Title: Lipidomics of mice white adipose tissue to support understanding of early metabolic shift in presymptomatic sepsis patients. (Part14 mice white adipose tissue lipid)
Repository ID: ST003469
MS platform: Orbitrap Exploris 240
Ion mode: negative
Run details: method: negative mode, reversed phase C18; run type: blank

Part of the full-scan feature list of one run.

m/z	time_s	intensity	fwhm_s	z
223.840	32	1.3e5	7	-
390.870	32	1.2e5	3	1
492.109	32	9.5e4	3	-
297.869	32	8.5e4	3	-
339.916	32	7.5e4	3	-
220.845	32	7.0e4	3	-
299.866	32	6.4e4	4	-
221.842	33	7.5e5	4	-
255.822	33	3.9e5	2	-
257.819	33	3.8e5	3	-
231.932	33	1.8e5	4	-
259.816	33	1.3e5	3	-
341.913	33	9.5e4	3	-
494.106	33	9.4e4	3	-
208.936	33	6.4e4	4	-
240.871	33	6.3e4	2	-
263.853	33	6.2e4	4	-
344.864	33	6.0e4	4	-
362.875	33	1.2e5	4	-
232.859	33	8.2e4	2	-
222.856	34	1.9e5	3	-
224.856	34	1.6e5	3	-
367.906	34	8.5e4	3	-
368.889	34	6.7e4	7	-
333.938	34	6.5e4	5	-
232.925	34	6.0e4	2	-
298.943	35	1.6e6	3	1
248.960	35	1.2e6	3	-
316.948	35	1.1e6	3	1
588.897	35	7.8e5	2	1
520.910	35	7.1e5	3	-
452.922	35	6.9e5	3	-
384.935	35	6.5e5	3	1
378.918	35	4.5e5	5	-
656.885	35	4.4e5	2	-
514.893	35	4.3e5	4	-
582.880	35	4.0e5	3	-
650.868	35	3.1e5	3	1
446.906	35	3.0e5	5	-
724.872	35	2.8e5	2	-
718.855	35	2.4e5	3	1
786.842	35	1.9e5	3	-
362.941	35	1.5e5	4	1
306.919	35	1.4e5	3	-
238.932	35	1.3e5	3	-
442.894	35	1.2e5	3	-
646.856	35	9.8e4	2	-
604.872	35	8.2e4	2	-
374.906	35	8.1e4	3	-
312.095	35	7.0e4	3	-
566.903	35	6.6e4	3	-
326.903	35	6.5e4	5	-
572.851	35	6.5e4	4	-
734.829	35	6.2e4	3	-
371.901	35	6.2e4	5	-
462.878	35	5.9e4	4	-
634.890	35	5.6e4	3	-
394.891	35	1.3e5	4	-
294.953	35	1.1e5	5	-
217.033	35	9.5e4	2	-
231.946	35	8.8e4	3	-
284.968	35	8.7e4	3	-
598.853	35	6.4e4	3	-
402.884	35	5.9e4	4	-
848.813	35	5.8e4	3	-
310.931	36	2.9e5	7	1
397.889	36	1.9e5	4	1
226.966	36	1.5e5	6	-
644.851	36	1.4e5	5	-
279.011	36	1.1e5	3	-
712.838	36	1.1e5	5	-
205.014	36	7.7e4	2	-
780.825	36	7.5e4	5	-
233.943	36	5.9e4	3	-
242.943	37	4.1e5	9	1
282.989	37	1.9e5	3	-
576.863	37	1.5e5	6	-
225.008	37	1.1e5	4	-
329.901	37	7.8e4	5	-
222.985	37	6.1e4	10	-
508.876	37	1.7e5	7	-
358.987	37	6.5e4	3	-
220.986	37	5.9e4	5	-
706.821	37	5.7e4	6	-
311.002	39	1.4e5	3	-
201.113	39	5.6e4	4	-
281.010	39	4.1e5	3	1
357.008	39	2.5e5	3	1
223.028	39	1.7e5	5	-
375.932	39	1.2e5	3	-
329.927	39	8.9e4	4	-
387.000	39	7.0e4	3	-
242.176	39	6.8e4	3	-
289.906	39	6.7e4	3	-
301.931	39	6.5e4	3	-
385.961	39	6.2e4	3	-
365.903	39	6.1e4	3	-
299.026	39	6.0e4	5	-
299.935	40	1.4e5	3	-
215.129	40	8.0e4	3	-
